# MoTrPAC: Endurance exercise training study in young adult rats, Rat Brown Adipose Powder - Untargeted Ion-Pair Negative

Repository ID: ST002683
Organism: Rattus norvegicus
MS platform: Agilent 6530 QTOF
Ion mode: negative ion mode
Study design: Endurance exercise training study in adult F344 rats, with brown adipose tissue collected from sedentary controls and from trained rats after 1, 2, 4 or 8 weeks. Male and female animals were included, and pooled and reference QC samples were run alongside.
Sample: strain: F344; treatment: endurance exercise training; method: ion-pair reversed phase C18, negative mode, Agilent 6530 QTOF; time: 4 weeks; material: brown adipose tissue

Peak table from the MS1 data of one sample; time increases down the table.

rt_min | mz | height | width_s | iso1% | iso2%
8.39 | 354.134 | 3.2e3 | 6 | - | -
8.41 | 358.198 | 3.1e3 | 12 | - | -
8.44 | 420.043 | 4.5e3 | 5 | - | -
8.44 | 143.992 | 4.0e3 | 26 | - | -
8.46 | 211.002 | 4.9e3 | 10 | - | -
8.46 | 141.017 | 4.1e3 | 27 | - | -
8.46 | 321.050 | 2.4e3 | 6 | - | -
8.49 | 682.128 | 9.0e3 | 5 | 27 | -
8.49 | 680.113 | 8.0e3 | 4 | 24 | -
8.49 | 360.073 | 4.4e3 | 8 | - | -
8.51 | 1027.176 | 6.5e3 | 4 | 40 | -
8.51 | 709.118 | 5.9e3 | 12 | - | -
8.51 | 1029.189 | 3.4e3 | 7 | - | -
8.51 | 464.974 | 3.0e3 | 9 | - | -
8.51 | 532.043 | 2.6e3 | 12 | - | -
8.51 | 463.993 | 2.6e3 | 12 | - | -
8.51 | 668.112 | 2.5e3 | 5 | - | -
8.51 | 1170.123 | 2.5e3 | 11 | - | -
8.51 | 1101.117 | 2.4e3 | 10 | 57 | -
8.53 | 794.059 | 1.0e4 | 10 | - | -
8.53 | 504.045 | 9.7e3 | 10 | - | -
8.53 | 78.960 | 8.0e3 | 8 | - | -
8.53 | 510.061 | 7.2e3 | 12 | - | -
8.53 | 450.041 | 5.6e3 | 12 | 18 | -
8.53 | 707.135 | 5.5e3 | 7 | - | -
8.53 | 737.082 | 5.3e3 | 10 | - | -
8.53 | 1059.156 | 5.2e3 | 6 | 79 | -
8.53 | 1081.140 | 3.6e3 | 8 | 93 | -
8.53 | 670.092 | 3.3e3 | 10 | 30 | -
8.53 | 1077.182 | 3.1e3 | 7 | - | -
8.53 | 1054.199 | 2.9e3 | 6 | - | -
8.53 | 61.064 | 2.8e3 | 4 | - | -
8.53 | 586.047 | 2.3e3 | 11 | - | -
8.53 | 1084.645 | 2.2e3 | 8 | - | -
8.54 | 1062.664 | 9.2e3 | 7 | - | -
8.54 | 1073.154 | 5.7e3 | 7 | 82 | -
8.54 | 59.960 | 4.9e3 | 4 | - | -
8.54 | 443.986 | 4.4e3 | 8 | - | -
8.54 | 507.021 | 4.1e3 | 12 | 25 | -
8.54 | 1070.148 | 4.0e3 | 6 | 91 | -
8.54 | 146.083 | 3.9e3 | 5 | - | -
8.54 | 888.633 | 3.6e3 | 6 | 64 | -
8.54 | 63.455 | 3.2e3 | 6 | - | -
8.54 | 666.108 | 3.2e3 | 6 | - | -
8.54 | 672.125 | 3.1e3 | 5 | - | -
8.54 | 316.074 | 3.1e3 | 6 | - | -
8.54 | 59.802 | 2.9e3 | 4 | - | -
8.54 | 88.041 | 2.9e3 | 6 | - | -
8.54 | 59.881 | 2.7e3 | 4 | - | -
8.54 | 499.990 | 2.7e3 | 9 | - | -
8.54 | 61.697 | 2.4e3 | 5 | - | -
8.54 | 61.618 | 2.4e3 | 5 | - | -
8.54 | 1160.137 | 2.3e3 | 8 | 52 | -
8.54 | 60.117 | 2.2e3 | 4 | - | -
8.56 | 300.106 | 8.0e3 | 6 | 20 | -
8.56 | 793.045 | 7.9e3 | 7 | - | -
8.56 | 791.087 | 7.6e3 | 9 | 32 | -
8.56 | 1096.101 | 4.7e3 | 9 | 47 | 78
8.56 | 459.196 | 4.5e3 | 5 | - | -
8.56 | 96.970 | 4.5e3 | 7 | - | -
8.56 | 1140.105 | 3.7e3 | 7 | 48 | 30
8.56 | 896.615 | 3.4e3 | 7 | 74 | -
8.56 | 899.624 | 3.1e3 | 7 | 80 | -
8.56 | 663.134 | 2.4e3 | 5 | - | -
8.56 | 609.131 | 2.3e3 | 4 | - | -
8.58 | 368.038 | 7.8e3 | 10 | 19 | -
8.58 | 319.032 | 5.3e3 | 7 | - | -
8.58 | 731.078 | 3.8e3 | 9 | - | -
8.58 | 885.623 | 3.6e3 | 7 | 95 | -
8.58 | 1100.114 | 3.6e3 | 8 | - | -
8.58 | 453.015 | 3.2e3 | 13 | - | -
8.58 | 1162.088 | 3.1e3 | 8 | - | -
8.58 | 795.063 | 2.9e3 | 10 | 37 | -
8.58 | 385.084 | 2.5e3 | 8 | - | -
8.58 | 274.022 | 2.3e3 | 9 | - | -
8.59 | 513.036 | 6.8e3 | 12 | - | -
8.59 | 438.126 | 6.2e3 | 5 | - | -
8.59 | 1163.103 | 5.7e3 | 10 | 47 | -
8.59 | 461.996 | 5.4e3 | 9 | - | -
8.59 | 1169.122 | 5.1e3 | 11 | - | -
8.59 | 325.108 | 5.0e3 | 5 | - | -
8.59 | 813.072 | 4.4e3 | 10 | 38 | -
8.59 | 815.025 | 4.3e3 | 10 | - | -
8.59 | 526.027 | 4.1e3 | 11 | - | -
8.59 | 722.193 | 3.4e3 | 5 | - | -
8.59 | 816.045 | 3.0e3 | 12 | 56 | -
8.61 | 509.994 | 6.7e3 | 16 | 15 | -
8.61 | 885.056 | 5.4e3 | 8 | 33 | -
8.61 | 879.039 | 3.7e3 | 12 | 28 | -
8.61 | 530.959 | 3.0e3 | 12 | - | -
8.61 | 529.004 | 2.9e3 | 17 | - | -
8.61 | 116.929 | 2.7e3 | 36 | - | -
8.61 | 535.019 | 2.4e3 | 13 | - | -
8.63 | 656.176 | 5.8e3 | 5 | 31 | -
8.63 | 1011.311 | 3.4e3 | 9 | 48 | -
8.63 | 970.035 | 2.8e3 | 7 | 31 | -
8.63 | 964.015 | 2.8e3 | 7 | - | -
8.63 | 594.972 | 2.2e3 | 18 | - | -
8.64 | 130.944 | 5.3e3 | 23 | - | -
8.64 | 411.042 | 2.5e3 | 5 | - | -
8.66 | 394.091 | 5.1e3 | 5 | 15 | -
8.66 | 600.989 | 4.5e3 | 16 | 18 | -
8.68 | 299.007 | 3.6e3 | 24 | - | -
8.68 | 679.950 | 2.3e3 | 15 | - | -
8.69 | 219.978 | 5.0e3 | 26 | - | -
8.69 | 685.966 | 3.0e3 | 17 | - | -
8.71 | 161.914 | 5.6e3 | 23 | - | -
8.71 | 115.921 | 3.6e3 | 20 | - | -
8.74 | 381.010 | 3.4e3 | 21 | - | -
8.74 | 383.984 | 2.4e3 | 20 | - | -
8.74 | 463.012 | 2.2e3 | 16 | - | -
8.78 | 330.062 | 2.1e3 | 6 | - | -
8.81 | 143.992 | 4.0e3 | 25 | - | -
8.81 | 222.953 | 3.1e3 | 21 | - | -
8.83 | 217.003 | 7.4e3 | 28 | - | -
8.84 | 59.015 | 3.8e3 | 27 | - | -
8.84 | 141.017 | 3.2e3 | 20 | - | -
8.88 | 280.159 | 3.0e3 | 23 | - | -
8.91 | 225.927 | 4.9e3 | 23 | - | -
8.91 | 243.900 | 2.1e3 | 22 | - | -
8.93 | 124.984 | 3.3e3 | 29 | - | -
8.93 | 245.035 | 2.9e3 | 12 | - | -
8.93 | 401.899 | 2.3e3 | 19 | - | -
8.94 | 486.877 | 2.2e3 | 15 | - | -
8.99 | 582.191 | 3.8e3 | 6 | - | -
9.06 | 940.201 | 3.8e3 | 8 | - | -
9.06 | 960.208 | 3.3e3 | 6 | - | -
9.06 | 1090.753 | 2.2e3 | 6 | 105 | -
9.08 | 667.064 | 7.7e3 | 6 | 39 | 49
9.08 | 305.069 | 3.8e3 | 6 | 34 | -
9.08 | 657.108 | 3.6e3 | 8 | - | -
9.08 | 844.360 | 2.9e3 | 6 | - | -
9.08 | 928.212 | 2.5e3 | 6 | - | -
9.09 | 671.074 | 3.4e3 | 8 | - | -
9.09 | 731.101 | 2.9e3 | 10 | - | -
9.11 | 661.127 | 8.6e3 | 6 | 30 | 30
9.11 | 773.196 | 4.1e3 | 6 | 30 | 16
9.11 | 1194.785 | 3.4e3 | 5 | 78 | -
9.11 | 733.053 | 2.4e3 | 8 | - | -
9.13 | 1166.274 | 1.0e4 | 6 | 60 | 38
9.13 | 1188.256 | 5.6e3 | 5 | 56 | 36
9.13 | 1007.239 | 5.4e3 | 6 | 41 | 27
9.13 | 740.086 | 3.8e3 | 10 | - | -
9.13 | 677.090 | 2.5e3 | 10 | 32 | -
9.14 | 576.105 | 8.0e3 | 7 | 26 | 15
9.14 | 641.155 | 2.7e3 | 6 | - | -
9.14 | 1029.220 | 2.5e3 | 5 | 80 | -
9.16 | 734.068 | 3.0e3 | 13 | - | -
9.16 | 485.102 | 2.6e3 | 5 | 35 | -
9.16 | 762.066 | 2.5e3 | 9 | - | -
9.16 | 335.990 | 2.2e3 | 6 | - | -
9.16 | 625.160 | 2.1e3 | 7 | - | -
9.17 | 397.037 | 5.0e3 | 5 | - | -
9.17 | 391.020 | 4.3e3 | 5 | 17 | -
9.17 | 272.993 | 4.2e3 | 5 | - | -
9.19 | 279.011 | 5.1e3 | 6 | - | -
9.19 | 342.005 | 3.8e3 | 7 | - | -
9.21 | 1051.947 | 9.5e3 | 4 | - | -
9.21 | 338.066 | 3.5e3 | 7 | - | -
9.21 | 223.979 | 2.9e3 | 7 | - | -
9.21 | 201.997 | 2.7e3 | 8 | - | -
9.21 | 214.988 | 2.2e3 | 8 | - | -
9.22 | 350.037 | 2.1e3 | 4 | - | -
9.24 | 210.029 | 8.8e3 | 6 | 13 | -
9.24 | 304.061 | 8.3e3 | 5 | - | -
9.24 | 536.069 | 6.7e3 | 5 | 25 | -
9.24 | 844.160 | 6.7e3 | 7 | 42 | -
9.24 | 341.085 | 5.5e3 | 6 | 16 | -
9.24 | 1055.195 | 4.9e3 | 6 | 37 | -
9.24 | 557.092 | 4.4e3 | 7 | - | -
9.24 | 289.995 | 4.1e3 | 4 | - | -
9.24 | 1033.215 | 3.7e3 | 6 | 58 | -
9.24 | 528.024 | 3.3e3 | 5 | - | -
9.24 | 1077.176 | 3.1e3 | 5 | 35 | -
9.24 | 564.063 | 3.0e3 | 6 | - | -
9.24 | 866.141 | 2.9e3 | 7 | 34 | -
9.24 | 840.171 | 2.6e3 | 4 | 28 | -
9.24 | 862.149 | 2.3e3 | 5 | 27 | -
9.26 | 78.960 | 9.2e3 | 7 | - | -
9.26 | 654.081 | 8.4e3 | 4 | - | -
9.26 | 443.046 | 8.1e3 | 6 | 14 | -
9.26 | 843.136 | 5.8e3 | 5 | - | -
9.26 | 865.116 | 5.1e3 | 4 | - | -
9.26 | 399.046 | 4.8e3 | 6 | - | -
9.26 | 1076.153 | 3.9e3 | 4 | - | -
9.26 | 887.099 | 3.8e3 | 5 | - | -
9.26 | 676.064 | 3.8e3 | 5 | - | -
9.26 | 163.937 | 3.3e3 | 7 | - | -
9.26 | 718.147 | 3.2e3 | 6 | 24 | -
9.26 | 96.970 | 3.2e3 | 5 | - | -
9.26 | 501.030 | 2.9e3 | 4 | - | -
9.26 | 295.006 | 2.7e3 | 6 | - | -
9.26 | 768.127 | 2.5e3 | 5 | - | -
9.26 | 311.977 | 2.3e3 | 5 | - | -
9.26 | 761.040 | 2.1e3 | 5 | - | -
9.29 | 641.154 | 2.8e3 | 5 | 29 | -
9.31 | 846.158 | 7.2e3 | 4 | 31 | 12
9.31 | 824.179 | 4.5e3 | 6 | 43 | -
9.31 | 1057.194 | 2.8e3 | 4 | 48 | -
9.32 | 635.122 | 6.1e3 | 6 | 26 | -
